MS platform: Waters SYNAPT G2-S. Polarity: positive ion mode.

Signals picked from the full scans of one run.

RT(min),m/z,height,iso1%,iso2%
10.49,280.0970,1.9e3,-,-
10.49,762.2167,1.3e3,-,-
10.49,188.0917,1.3e3,-,-
10.49,144.0479,1.3e3,-,-
10.49,334.3364,1.0e3,-,-
10.55,330.0582,4.1e3,-,-
10.55,511.2954,4.0e3,-,-
10.55,824.8343,2.7e3,-,-
10.55,116.0706,1.8e3,-,-
10.64,333.0688,1.1e4,-,-
10.64,758.2188,9.5e3,62,63
10.64,684.2008,7.0e3,69,47
10.64,424.1155,6.9e3,-,-
10.64,832.2379,6.7e3,83,63
10.64,213.1234,4.4e3,-,-
10.64,462.2656,3.2e3,-,-
10.64,484.2750,2.1e3,-,-
10.64,480.2754,2.0e3,-,-
10.64,239.1135,1.8e3,-,-
10.64,836.2392,1.5e3,-,-
10.70,434.1163,7.7e3,-,-
10.70,144.1020,3.8e3,-,-
10.70,208.1693,3.4e3,-,-
10.70,314.0747,3.0e3,-,-
10.70,355.0684,2.5e3,-,-
10.70,429.2436,2.4e3,-,-
10.70,281.0504,1.5e3,-,-
10.78,826.4114,3.5e3,-,-
10.78,123.0554,3.3e3,-,-
10.84,578.3013,1.0e4,-,-
10.93,186.0765,1.0e4,-,-
10.93,199.0369,9.2e3,-,-
10.93,204.0868,8.4e3,-,-
10.99,347.1555,1.0e4,-,-
10.99,163.0601,8.0e3,-,-
10.99,126.0548,7.0e3,-,-
10.99,318.1291,6.8e3,-,-
10.99,148.0606,6.5e3,-,-
10.99,238.0709,6.4e3,-,-
10.99,159.0765,6.2e3,-,-
